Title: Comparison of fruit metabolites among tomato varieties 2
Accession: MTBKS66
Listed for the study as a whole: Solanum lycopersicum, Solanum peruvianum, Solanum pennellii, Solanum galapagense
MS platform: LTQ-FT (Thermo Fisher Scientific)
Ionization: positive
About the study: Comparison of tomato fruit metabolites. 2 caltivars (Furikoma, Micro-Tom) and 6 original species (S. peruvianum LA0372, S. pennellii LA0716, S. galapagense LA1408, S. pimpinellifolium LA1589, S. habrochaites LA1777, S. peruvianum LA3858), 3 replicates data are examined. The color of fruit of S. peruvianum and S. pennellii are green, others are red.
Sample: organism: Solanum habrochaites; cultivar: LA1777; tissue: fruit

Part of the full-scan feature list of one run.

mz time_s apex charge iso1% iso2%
311.992 333 2.2e4 - - -
380.034 333 1.4e4 - - -
1361.260 333 1.2e4 - - -
359.747 333 1.1e4 - - -
269.811 333 1.1e4 - - -
539.620 333 1.1e4 - - -
812.925 333 9.6e3 - - -
223.388 333 7.9e3 - - -
539.611 336 9.1e3 - - -
821.907 336 6.6e3 - - -
236.184 338 3.8e4 - - -
558.588 338 9.1e3 - - -
579.273 338 7.5e3 - - -
553.587 342 6.8e3 - - -
309.995 344 7.0e4 1 7 -
1115.570 344 1.1e4 - - -
612.293 344 1.1e4 - - -
376.035 344 1.0e4 - - -
267.951 345 5.8e4 - - -
265.954 345 5.4e4 - - -
236.185 345 3.5e4 - - -
313.993 345 1.0e4 - - -
821.413 345 8.1e3 2 66 -
309.005 347 5.2e4 - - -
359.752 348 7.1e3 - - -
611.278 353 9.2e3 - - -
1115.067 358 1.5e4 - - -
1125.697 358 7.5e3 - - -
1080.561 358 7.4e3 - - -
810.384 359 4.7e4 - - -
1217.570 359 2.3e4 - - -
540.614 359 1.6e4 - - -
311.002 361 4.7e4 - - -
810.437 361 3.5e4 - - -
269.949 361 1.6e4 - - -
1139.661 361 1.2e4 - - -
265.955 363 5.0e4 - - -
267.952 363 4.8e4 - - -
609.301 369 6.5e4 - - -
378.032 369 3.2e4 - - -
687.176 372 1.5e4 - - -
832.296 374 2.1e4 - - -
490.185 374 1.2e4 - - -
360.149 376 3.4e4 - - -
525.123 376 3.0e4 - - -
325.101 376 2.9e4 - - -
543.133 378 4.4e4 - - -
705.186 378 1.9e4 - - -
191.103 379 4.0e4 - - -
384.150 379 3.6e4 - - -
379.039 379 2.9e4 - - -
885.251 379 1.7e4 - - -
810.416 381 7.4e4 - - -
249.206 381 4.2e4 - - -
381.036 381 1.3e4 - - -
324.207 381 1.1e4 - - -
723.181 383 2.1e4 - - -
609.292 383 9.3e3 - - -
1065.313 385 5.4e4 - - -
702.267 385 4.7e4 - - -
1108.384 387 2.2e4 - - -
1009.347 387 1.9e4 - - -
487.173 387 1.0e4 - - -
523.178 387 9.8e3 - - -
361.130 387 7.2e3 - - -
1117.389 388 3.9e4 2 88 -
222.097 388 3.0e4 - - -
487.159 388 2.6e4 - - -
848.297 388 2.0e4 - - -
667.216 388 1.5e4 - - -
1028.331 388 1.4e4 - - -
1102.664 388 8.9e3 - - -
286.092 390 6.7e4 - - -
289.092 390 4.6e4 - - -
1103.703 390 2.2e4 - - -
361.154 390 1.7e4 - - -
1189.912 390 1.0e4 2 202 -
361.134 392 4.8e4 - - -
307.102 392 2.4e4 - - -
382.083 392 2.1e4 - - -
505.169 392 2.0e4 - - -
829.282 392 1.5e4 - - -
651.225 392 8.7e3 - - -
685.226 394 4.9e4 - - -
388.181 394 4.5e4 - - -
1027.327 394 3.1e4 - - -
381.076 394 3.1e4 - - -
685.252 394 2.0e4 - - -
326.011 394 1.9e4 - - -
649.231 394 1.3e4 - - -
523.187 396 7.3e4 1 23 -
1198.415 396 7.1e4 2 88 -
204.087 396 6.8e4 - - -
847.293 396 6.0e4 - - -
504.192 396 5.4e4 1 16 -
222.097 396 5.0e4 - - -
1189.409 396 3.9e4 - - -
1369.974 396 3.3e4 2 208 -
1027.859 396 2.3e4 - - -
506.180 396 2.2e4 - - -
1198.372 396 1.6e4 1 66 -
1279.440 396 1.6e4 2 124 -
1198.873 396 9.2e3 2 117 -
335.063 398 7.5e4 - - -
1044.382 398 2.2e4 - - -
1108.886 398 2.0e4 - - -
168.066 398 1.5e4 - - -
207.159 398 1.5e4 - - -
1369.914 398 1.4e4 2 121 -
1027.386 398 1.3e4 - - -
610.296 398 7.6e3 - - -
198.185 400 1.3e4 - - -
723.196 402 7.8e4 - - -
702.266 402 5.5e4 1 42 -
222.097 402 5.2e4 - - -
1019.296 402 4.5e4 - - -
593.182 402 3.4e4 - - -
1065.312 402 2.9e4 - - -
686.230 402 1.4e4 - - -
1189.363 402 8.2e3 - - -
702.252 402 8.0e3 - - -
294.264 404 2.6e4 - - -
981.475 404 1.3e4 - - -
391.284 404 7.3e3 - - -
490.154 404 6.7e3 - - -
543.132 406 8.1e4 1 21 -
522.203 406 4.4e4 1 26 -
163.060 406 1.9e4 - - -
235.178 406 1.6e4 - - -
885.249 406 1.5e4 - - -
1227.364 406 1.3e4 - - -
951.397 406 1.1e4 - - -
249.206 407 5.5e4 - - -
376.034 407 3.3e4 - - -
376.042 407 2.0e4 - - -
225.061 407 1.7e4 - - -
195.088 407 1.3e4 - - -
381.084 407 9.6e3 - - -
609.270 409 4.2e4 - - -
263.017 409 2.7e4 - - -
607.161 409 2.7e4 - - -
1098.421 409 2.1e4 - - -
981.976 409 1.6e4 - - -
783.216 409 1.6e4 - - -
611.288 409 1.4e4 - - -
610.212 409 7.0e3 - - -
380.033 411 7.4e4 - - -
571.235 411 5.7e4 - - -
266.233 411 1.2e4 - - -
811.919 411 9.9e3 - - -
377.041 413 3.6e4 - - -
609.291 413 2.0e4 - - -
309.998 413 7.4e3 - - -
176.092 415 5.6e4 - - -
313.113 415 3.5e4 - - -
325.043 417 7.9e4 - - -
323.097 417 6.3e4 - - -
342.139 418 7.6e4 - - -
340.123 418 2.9e4 - - -
610.273 418 1.7e4 - - -
366.284 420 5.9e4 - - -
256.129 421 4.0e4 - - -
661.243 423 4.8e4 - - -
723.193 424 3.0e4 - - -
702.263 426 1.5e4 - - -
981.970 426 1.4e4 - - -
195.087 426 1.1e4 - - -
339.147 428 3.7e4 - - -
207.159 428 1.5e4 - - -
339.158 431 4.8e4 - - -
377.041 433 3.8e4 - - -
1495.779 433 1.4e4 - - -
308.000 433 9.9e3 - - -
115.087 434 1.5e4 - - -
376.028 434 1.1e4 - - -
610.292 434 9.2e3 - - -
609.258 436 1.9e4 - - -
810.372 436 1.6e4 - - -
343.123 436 9.5e3 - - -
198.185 439 1.3e4 - - -
339.158 441 2.1e4 - - -
381.035 441 1.5e4 - - -
249.206 443 5.1e4 - - -
360.149 444 6.3e4 - - -
811.915 444 2.2e4 - - -
818.909 444 1.3e4 - - -
379.038 446 4.7e4 - - -
492.173 446 3.0e4 - - -
380.036 446 9.6e3 - - -
377.041 447 4.4e4 - - -
150.058 447 3.7e4 - - -
540.611 447 2.1e4 3 77 -
294.263 447 2.0e4 - - -
810.431 449 9.2e3 - - -
191.085 451 1.5e4 - - -
810.873 451 1.1e4 - - -
818.409 452 1.5e4 - - -
230.990 454 5.3e4 - - -
210.061 454 2.5e4 - - -
573.105 454 2.1e4 - - -
423.015 456 2.5e4 - - -
1118.718 456 1.2e4 - - -
159.112 456 7.9e3 - - -
294.264 457 2.0e4 - - -
552.176 459 2.3e4 - - -
402.087 459 2.2e4 - - -
198.185 459 1.5e4 - - -
342.085 459 1.1e4 - - -
234.061 460 3.9e4 - - -
906.427 460 2.6e4 - - -
159.113 460 9.9e3 - - -
380.032 462 8.5e4 - - -
391.283 462 1.1e4 - - -
308.021 464 1.7e4 - - -
249.206 465 4.9e4 1 19 -
407.030 465 6.9e3 - - -
437.972 467 2.3e4 - - -
309.997 467 1.4e4 - - -
232.988 467 1.2e4 - - -
423.017 469 8.2e4 - - -
402.088 469 4.4e4 - - -
601.046 469 2.2e4 - - -
596.563 469 1.5e4 - - -
1002.440 469 1.3e4 - - -
238.092 469 1.1e4 - - -
210.061 471 7.6e4 1 11 -
409.019 471 5.0e4 - - -
193.034 471 3.5e4 - - -
438.980 471 2.7e4 - - -
249.206 472 4.7e4 - - -
631.007 472 1.8e4 - - -
198.185 472 1.6e4 - - -
382.029 472 1.2e4 - - -
1101.660 472 9.5e3 1 68 -
256.043 472 8.9e3 - - -
1098.454 472 7.8e3 - - -
791.083 472 7.6e3 - - -
404.035 474 3.2e4 2 28 -
596.061 474 2.7e4 - - -
437.972 474 2.4e4 - - -
407.043 474 1.4e4 - - -
500.549 476 1.1e4 - - -
143.118 476 8.8e3 - - -
159.112 476 7.0e3 - - -
599.057 478 1.7e4 - - -
810.899 478 1.3e4 - - -
692.075 478 1.3e4 - - -
391.284 478 1.0e4 - - -
799.104 478 7.9e3 - - -
195.088 479 1.8e4 - - -
198.186 479 1.1e4 - - -
385.061 481 5.5e4 - - -
310.113 481 2.9e4 - - -
769.114 481 2.4e4 - - -
577.088 481 2.0e4 - - -
294.264 481 1.6e4 - - -
619.056 481 1.5e4 - - -
802.310 481 9.1e3 - - -
238.092 483 1.4e4 - - -
1249.179 483 8.8e3 - - -
541.281 483 6.9e3 - - -
222.097 484 1.0e4 - - -
700.060 484 8.9e3 - - -
1118.721 484 7.0e3 - - -
423.017 486 7.2e4 1 15 10
210.061 486 6.6e4 - - -
1103.700 486 1.4e4 - - -
604.048 486 6.8e3 - - -
500.048 488 2.9e4 - - -
801.307 488 1.6e4 - - -
235.182 488 1.3e4 - - -
204.087 490 2.6e4 - - -
163.060 490 1.2e4 - - -
380.033 491 6.6e4 - - -
193.034 491 5.3e4 - - -
423.012 491 1.0e4 - - -
770.117 491 8.5e3 - - -
310.113 493 4.6e4 - - -
625.275 493 6.8e3 - - -
249.206 495 4.6e4 - - -
360.150 497 1.1e4 - - -
287.222 498 8.9e3 - - -
410.023 498 7.1e3 - - -
159.113 500 1.5e4 - - -
366.285 500 1.2e4 - - -
250.209 500 9.0e3 - - -
198.185 502 1.3e4 - - -
802.311 502 8.3e3 - - -
604.621 502 7.1e3 - - -
159.113 504 1.7e4 - - -
294.264 504 1.7e4 - - -
310.113 505 3.8e4 - - -
236.184 505 2.5e4 - - -
340.124 505 8.7e3 - - -
234.061 507 7.0e4 - - -
339.155 507 5.4e4 - - -
1098.955 507 8.9e3 - - -
195.088 512 1.7e4 - - -
325.113 514 1.3e4 - - -
207.159 514 1.2e4 - - -
360.150 515 1.2e4 - - -
1102.663 515 7.6e3 - - -
377.042 517 3.7e4 - - -
308.021 517 1.2e4 - - -
810.875 517 6.8e3 - - -
380.032 519 8.2e4 - - -
379.038 519 4.1e4 - - -
210.061 519 4.0e4 - - -
610.294 519 9.4e3 - - -
541.280 519 8.1e3 - - -
604.955 519 7.1e3 - - -
378.040 520 2.1e4 - - -
437.973 520 1.3e4 - - -
404.035 520 1.1e4 - - -
308.000 520 1.0e4 - - -
266.232 522 1.5e4 - - -
619.044 522 6.6e3 - - -
249.206 524 4.2e4 - - -
906.929 524 2.7e4 - - -
376.042 524 2.2e4 - - -
810.900 524 1.7e4 - - -
210.061 525 3.2e4 - - -
907.430 525 1.2e4 - - -
339.158 525 8.2e3 - - -
531.174 527 7.8e3 - - -
224.186 527 7.2e3 - - -
234.061 529 4.1e4 - - -
198.185 529 1.5e4 - - -
380.032 530 8.4e4 - - -
531.182 530 3.3e4 1 27 -
294.264 532 2.5e4 - - -
235.182 532 1.5e4 - - -
198.186 532 1.4e4 - - -
168.066 532 1.1e4 - - -
404.035 532 8.9e3 - - -
234.061 534 4.1e4 - - -
163.060 534 8.8e3 - - -
281.008 534 7.7e3 - - -
379.038 535 4.2e4 - - -
340.158 535 1.7e4 - - -
230.990 537 4.3e4 - - -
810.376 537 7.3e3 - - -
907.931 537 7.2e3 - - -
1003.446 539 6.6e3 - - -
380.033 541 8.0e4 - - -
204.087 541 2.2e4 - - -
812.418 541 7.7e3 - - -
610.273 545 2.2e4 - - -
195.088 545 1.6e4 - - -
385.061 545 1.3e4 - - -
230.990 547 4.0e4 - - -
309.998 547 1.2e4 - - -
409.019 549 3.1e4 - - -
402.088 549 1.4e4 - - -
207.159 549 1.0e4 - - -
236.184 551 2.3e4 - - -
625.275 551 8.1e3 - - -
619.044 551 7.7e3 - - -
810.934 551 6.6e3 - - -
380.027 552 7.3e3 - - -
234.061 557 2.8e4 - - -
207.159 557 1.3e4 - - -
324.207 557 1.2e4 - - -
266.232 561 1.7e4 - - -
249.206 563 4.1e4 - - -
376.043 566 1.8e4 - - -
360.150 566 1.3e4 - - -
810.871 566 7.1e3 - - -
609.290 568 2.3e4 - - -
423.017 568 1.0e4 - - -
379.038 570 4.1e4 - - -
210.061 570 1.6e4 - - -
222.097 571 1.0e4 - - -
604.621 571 7.1e3 - - -
818.411 573 1.4e4 2 67 -
810.432 573 1.0e4 1 54 -
810.374 573 9.8e3 - - -
382.029 573 9.6e3 - - -
541.280 573 8.0e3 - - -
234.061 575 1.6e4 - - -
195.088 575 1.5e4 - - -
609.298 575 9.7e3 - - -
309.998 577 9.8e3 - - -
299.134 580 1.0e4 - - -
539.611 582 7.5e3 - - -
268.104 582 7.3e3 - - -
325.113 584 1.6e4 - - -
1118.721 584 1.1e4 - - -
539.627 584 7.7e3 - - -
163.060 586 1.1e4 - - -
287.222 586 7.9e3 - - -
249.206 589 3.8e4 - - -
294.264 589 2.6e4 - - -
252.217 591 1.1e4 - - -
236.184 593 2.6e4 - - -
238.092 593 1.2e4 - - -
469.353 593 8.6e3 - - -
810.397 595 2.8e4 - - -
378.038 595 2.0e4 - - -
325.113 595 1.7e4 - - -
